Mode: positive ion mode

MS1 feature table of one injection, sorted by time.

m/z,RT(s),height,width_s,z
573.526,1007,1.9e1,6,-
397.331,1007,1.3e1,4,-
662.656,1008,4.2e1,6,-
638.660,1008,3.7e1,2,-
579.565,1008,3.4e1,5,-
670.618,1008,2.8e1,3,-
261.142,1008,2.3e1,7,-
630.594,1008,4.1e1,11,-
524.519,1008,4.1e1,4,-
540.557,1008,3.7e1,7,-
661.648,1008,2.7e1,11,-
680.688,1008,2.6e1,5,-
599.549,1008,2.4e1,4,-
627.561,1008,2.0e1,6,-
747.579,1008,1.6e1,6,-
790.619,1008,1.4e1,3,-
557.110,1008,1.4e1,3,-
623.623,1009,3.5e1,10,-
551.545,1009,3.1e1,5,-
313.242,1009,2.9e1,11,-
569.584,1009,2.3e1,3,-
484.498,1009,1.6e1,2,-
761.588,1009,1.4e1,4,-
265.968,1009,1.4e1,9,-
170.100,1009,1.1e1,3,-
652.673,1009,4.4e1,9,-
603.563,1009,3.7e1,6,-
526.537,1009,3.2e1,8,-
763.527,1009,2.7e1,5,-
512.525,1009,2.3e1,9,-
506.461,1009,1.7e1,5,-
533.379,1009,1.4e1,7,-
582.592,1010,4.7e1,7,-
591.575,1010,3.2e1,4,-
102.131,1010,2.9e1,13,-
521.479,1010,2.2e1,5,-
586.537,1010,2.1e1,3,-
564.203,1010,2.0e1,5,-
459.351,1010,1.8e1,6,-
536.528,1010,3.1e1,7,-
519.146,1010,1.8e1,5,-
677.690,1010,1.7e1,6,-
558.507,1010,1.4e1,5,-
543.119,1011,3.8e1,3,1
557.103,1011,3.5e1,4,1
663.661,1011,2.3e1,5,-
543.574,1011,1.3e1,4,-
424.373,1011,1.1e1,3,-
576.552,1011,4.8e1,13,-
603.555,1011,3.5e1,3,-
628.576,1011,3.3e1,3,-
111.020,1011,2.5e1,13,-
572.529,1011,2.1e1,5,-
750.520,1011,1.5e1,7,-
505.461,1011,1.0e1,5,-
602.557,1012,3.8e1,3,-
663.475,1012,3.0e1,7,-
149.024,1012,2.1e1,3,-
670.626,1012,2.1e1,5,-
540.166,1012,2.0e1,4,-
529.439,1012,1.6e1,8,-
516.462,1012,1.5e1,6,-
694.727,1012,1.3e1,5,-
124.089,1012,1.3e1,5,-
582.601,1012,4.5e1,9,-
666.674,1012,3.6e1,5,-
385.300,1012,3.1e1,6,-
658.632,1012,3.1e1,10,-
720.746,1012,2.2e1,3,-
570.604,1012,2.2e1,9,-
570.473,1012,1.5e1,4,-
619.597,1013,3.5e1,6,-
577.538,1013,3.5e1,4,-
680.694,1013,2.8e1,5,-
530.482,1013,1.6e1,3,-
519.460,1013,1.6e1,7,-
372.288,1013,1.1e1,5,-
560.519,1013,3.6e1,18,-
522.505,1013,3.2e1,17,-
702.708,1013,2.0e1,7,-
531.469,1013,1.7e1,4,-
674.651,1014,3.4e1,5,-
539.531,1014,2.6e1,12,-
489.347,1014,2.6e1,5,-
542.562,1014,1.7e1,8,-
103.961,1014,1.7e1,7,-
597.492,1014,1.5e1,6,-
339.349,1014,1.5e1,4,-
503.445,1014,1.2e1,7,-
605.585,1014,4.1e1,5,-
548.527,1014,3.5e1,8,-
443.340,1014,2.9e1,4,-
657.626,1014,2.2e1,6,-
733.584,1014,2.1e1,4,-
102.128,1014,1.9e1,5,-
507.479,1014,1.2e1,4,-
579.565,1015,4.3e1,7,-
547.493,1015,3.4e1,5,-
665.663,1015,2.9e1,5,-
498.511,1015,2.0e1,8,-
273.168,1015,1.7e1,4,-
514.541,1015,1.4e1,10,-
380.343,1015,1.0e1,5,-
581.589,1015,4.8e1,5,-
632.608,1015,4.5e1,3,-
589.551,1015,3.1e1,7,-
494.484,1015,1.6e1,6,-
355.286,1015,1.5e1,3,-
669.612,1015,1.5e1,4,-
720.739,1015,1.4e1,2,-
495.472,1015,1.4e1,4,-
124.088,1015,1.2e1,5,-
436.362,1015,1.1e1,4,-
648.638,1016,4.5e1,7,1
593.587,1016,3.9e1,11,-
536.520,1016,3.8e1,5,-
645.599,1016,3.3e1,7,-
617.583,1016,3.0e1,3,-
612.537,1016,2.4e1,5,-
523.500,1016,2.3e1,3,-
506.477,1016,1.6e1,7,-
482.476,1016,1.5e1,4,-
761.611,1016,1.1e1,5,-
526.539,1016,3.1e1,5,-
609.610,1016,2.9e1,5,-
414.279,1016,2.7e1,3,-
535.498,1016,2.6e1,5,-
273.173,1016,2.3e1,10,-
497.496,1016,1.4e1,9,-
644.614,1017,4.1e1,4,-
624.656,1017,3.5e1,4,-
575.535,1017,3.4e1,5,-
690.687,1017,3.1e1,9,-
510.503,1017,3.1e1,8,-
637.641,1017,2.6e1,5,-
577.558,1017,2.5e1,5,-
689.675,1017,2.5e1,5,-
392.302,1017,2.0e1,3,-
746.571,1017,1.9e1,5,-
691.507,1017,1.5e1,5,-
438.394,1017,1.3e1,4,-
149.937,1017,1.3e1,13,-
601.547,1017,3.3e1,11,-
545.477,1017,2.3e1,5,-
485.392,1017,1.5e1,6,-
775.615,1017,1.5e1,8,-
384.347,1017,1.0e1,5,-
358.274,1017,8.1e0,4,-
721.604,1018,2.6e1,3,-
543.467,1018,1.8e1,6,-
394.330,1018,1.7e1,4,-
640.691,1018,1.5e1,4,-
494.470,1018,1.6e1,4,-
958.568,1018,1.5e1,5,-
715.200,1018,1.0e1,6,-
341.277,1019,3.4e1,7,-
674.658,1019,3.2e1,3,-
694.714,1019,1.8e1,3,-
598.641,1019,1.6e1,7,-
331.215,1019,1.5e1,3,-
593.576,1019,3.7e1,4,-
563.530,1019,3.1e1,4,-
583.606,1019,2.2e1,15,-
102.092,1019,2.0e1,5,-
103.959,1020,2.4e1,6,-
392.295,1020,2.0e1,5,-
673.535,1020,1.1e1,5,-
284.191,1020,4.4e1,4,-
303.310,1020,3.4e1,3,-
499.389,1020,1.3e1,6,-
698.665,1021,3.5e1,4,-
526.549,1021,2.9e1,3,-
229.199,1021,2.7e1,4,-
531.448,1021,2.7e1,4,-
526.421,1021,1.5e1,4,-
975.565,1021,1.5e1,3,-
402.298,1021,8.1e0,2,-
546.498,1021,3.7e1,5,-
445.324,1021,2.6e1,3,-
677.491,1021,2.5e1,4,-
599.531,1021,2.4e1,7,-
484.384,1021,1.9e1,4,-
726.687,1021,1.6e1,6,-
410.350,1021,1.4e1,3,-
415.314,1022,1.9e1,5,-
527.434,1022,1.7e1,7,-
581.579,1022,4.7e1,5,-
602.556,1022,4.7e1,8,-
549.516,1022,4.2e1,10,-
570.484,1022,3.4e1,4,-
510.508,1022,2.8e1,4,-
443.329,1022,2.7e1,5,-
718.718,1022,2.6e1,3,-
473.356,1022,2.4e1,4,-
696.643,1022,2.3e1,4,-
689.691,1022,1.8e1,6,-
355.292,1022,1.7e1,6,-
715.676,1022,1.1e1,4,-
927.256,1022,1.0e1,2,-
579.560,1023,4.5e1,2,-
607.607,1023,4.4e1,5,-
619.591,1023,4.2e1,12,-
652.683,1023,3.3e1,5,-
429.329,1023,2.9e1,5,-
313.237,1023,2.8e1,14,-
714.690,1023,2.3e1,3,-
509.487,1023,2.2e1,5,-
673.658,1023,2.2e1,5,-
611.520,1023,2.1e1,7,-
510.495,1023,4.1e1,4,-
665.681,1023,3.6e1,4,-
649.653,1023,3.2e1,5,-
532.490,1023,3.1e1,13,-
523.500,1023,2.4e1,7,-
526.539,1024,3.6e1,12,-
933.531,1024,3.4e1,7,1
519.464,1024,2.5e1,4,-
533.483,1024,2.5e1,16,-
129.990,1024,1.6e1,22,-
411.359,1024,1.5e1,6,-
577.550,1024,4.7e1,13,-
614.553,1024,4.4e1,6,-
524.522,1024,4.4e1,7,-
539.537,1024,3.7e1,3,-
672.646,1024,3.7e1,4,-
537.517,1024,3.4e1,12,-
597.630,1024,3.0e1,4,-
546.502,1024,2.8e1,7,-
611.630,1024,2.7e1,4,-
643.598,1024,2.7e1,6,-
556.464,1024,2.5e1,5,-
583.499,1024,2.4e1,9,-
506.475,1024,2.1e1,5,-
124.092,1024,1.1e1,4,-
548.526,1025,4.3e1,4,-
522.506,1025,3.7e1,5,-
521.486,1025,2.5e1,3,-
556.587,1025,2.2e1,6,-
526.440,1025,2.0e1,6,-
495.469,1025,1.5e1,10,-
706.518,1025,1.3e1,4,-
915.455,1025,1.1e1,5,-
560.519,1025,3.7e1,13,-
445.323,1025,3.5e1,3,-
443.337,1025,3.4e1,5,-
527.535,1025,1.4e1,4,-
575.525,1026,4.5e1,8,-
551.534,1026,4.1e1,19,-
601.547,1026,3.7e1,5,-
589.539,1026,3.5e1,2,-
626.604,1026,3.4e1,4,-
631.595,1026,3.2e1,4,-
706.700,1026,3.2e1,4,-
547.497,1026,3.1e1,4,-
371.281,1026,3.0e1,7,-
112.089,1026,2.3e1,20,-
732.738,1026,1.7e1,6,-
149.030,1026,1.5e1,10,-
170.102,1026,1.5e1,10,-
599.642,1026,1.4e1,4,-
652.651,1026,4.7e1,3,-
637.648,1026,4.6e1,8,-
357.269,1026,4.6e1,22,-
615.556,1026,3.8e1,9,-
635.641,1026,3.4e1,7,-
627.565,1026,3.3e1,12,-
508.493,1026,3.1e1,7,-
547.506,1026,2.7e1,5,-
103.961,1026,2.4e1,7,-
542.574,1026,2.3e1,13,-
494.469,1026,2.0e1,6,-
484.497,1026,1.8e1,3,-
713.658,1026,1.6e1,4,-
645.604,1027,3.3e1,5,-
102.130,1027,3.1e1,29,-
629.585,1027,2.9e1,8,-
668.613,1027,2.4e1,4,-
645.618,1027,3.7e1,10,-
429.323,1027,3.2e1,9,-
408.372,1027,1.7e1,3,-
642.597,1028,4.8e1,9,-
559.500,1028,2.5e1,8,-
682.630,1028,2.4e1,4,-
598.519,1028,2.1e1,10,-
703.703,1028,1.9e1,5,-
630.593,1028,4.7e1,7,-
401.291,1028,4.2e1,5,-
745.627,1028,2.1e1,6,-
542.459,1028,2.0e1,3,-
619.452,1028,1.9e1,7,-
639.667,1028,1.9e1,3,-
541.550,1028,1.8e1,4,-
536.522,1029,4.6e1,10,-
520.492,1029,3.2e1,15,-
705.539,1029,3.2e1,5,-
657.621,1029,2.7e1,3,-
625.529,1029,1.7e1,4,-
736.546,1029,4.8e1,5,1
441.311,1029,4.7e1,10,-
567.570,1029,3.8e1,5,-
718.724,1029,3.6e1,5,-
571.502,1029,3.0e1,6,-
421.343,1029,2.3e1,3,-
688.682,1030,4.5e1,8,-
641.585,1030,3.1e1,9,-
533.382,1030,2.2e1,7,-
459.339,1030,2.0e1,6,-
628.580,1030,4.3e1,6,-
721.527,1030,3.9e1,5,-
419.324,1030,3.8e1,9,-
731.492,1030,2.7e1,6,-
1347.925,1030,2.0e1,4,-
265.964,1030,1.8e1,5,-
124.088,1030,1.7e1,3,-
422.365,1030,1.5e1,5,-
722.527,1031,3.6e1,4,-
601.534,1031,3.4e1,6,-
560.529,1031,2.9e1,5,-
489.337,1031,2.4e1,5,-
716.721,1031,2.2e1,4,-
583.489,1031,1.9e1,2,-
744.500,1031,1.6e1,6,-
136.024,1031,1.4e1,4,-
393.312,1031,1.4e1,12,-
540.551,1032,4.8e1,10,-
633.616,1032,3.8e1,11,-
844.645,1032,3.1e1,6,-
561.516,1032,3.0e1,4,-
557.462,1032,2.6e1,7,-
473.354,1032,1.9e1,4,-
528.563,1032,1.9e1,6,-
599.527,1033,3.2e1,6,-
561.526,1033,3.0e1,5,-
698.226,1033,2.4e1,3,-
705.690,1033,2.3e1,5,-
261.138,1033,2.3e1,4,-
473.347,1033,2.3e1,8,-
738.676,1033,1.7e1,4,-
419.318,1033,3.4e1,4,-
526.437,1033,2.1e1,5,-
565.551,1034,4.7e1,13,-
651.654,1034,3.6e1,6,-
665.673,1034,3.0e1,5,-
555.576,1034,2.6e1,12,-
265.968,1034,2.1e1,2,-
103.959,1034,2.1e1,7,-
509.495,1034,2.0e1,5,-
464.408,1034,1.6e1,3,-
250.183,1034,9.7e0,4,-
549.520,1034,3.7e1,11,-
586.541,1034,3.6e1,4,-
716.691,1034,3.2e1,3,-
705.535,1034,2.6e1,4,-
627.550,1034,2.2e1,7,-
744.617,1034,1.2e1,5,-
619.603,1035,4.1e1,6,-
617.573,1035,4.1e1,11,-
522.508,1035,3.8e1,7,-
570.603,1035,2.9e1,18,-
519.473,1035,2.6e1,10,-
530.476,1035,2.5e1,6,-
506.465,1035,2.2e1,3,-
691.704,1035,1.8e1,4,-
845.649,1035,1.1e1,5,-
609.618,1035,4.6e1,20,-
684.206,1035,4.6e1,4,-
548.509,1035,4.5e1,4,-
560.510,1035,3.6e1,4,-
584.627,1035,2.5e1,5,-
699.225,1035,2.2e1,6,-
454.397,1035,2.1e1,4,-
484.394,1035,2.0e1,3,-
105.957,1035,1.5e1,3,-
598.486,1035,1.5e1,5,-
536.519,1036,4.7e1,3,-
524.519,1036,4.5e1,5,-
510.509,1036,3.8e1,7,-
600.539,1036,3.6e1,4,-
508.484,1036,3.2e1,11,-
513.425,1036,1.6e1,5,-
885.564,1036,9.1e0,2,-
614.550,1036,4.4e1,7,-
510.497,1036,4.1e1,6,-
623.642,1036,3.8e1,4,-
494.480,1036,2.2e1,5,-
495.468,1036,1.8e1,4,-
505.454,1036,1.4e1,6,-
686.204,1036,1.2e1,6,-
146.986,1037,3.8e1,21,-
542.567,1037,3.3e1,12,-
679.688,1037,3.3e1,6,-
597.617,1037,3.0e1,6,-
546.503,1037,2.7e1,6,-
685.211,1037,2.2e1,3,-
394.350,1037,1.8e1,5,-
569.472,1037,1.8e1,8,-
420.328,1037,1.4e1,6,-
124.090,1037,1.3e1,3,-
588.542,1037,4.2e1,3,-
553.551,1037,4.0e1,17,-
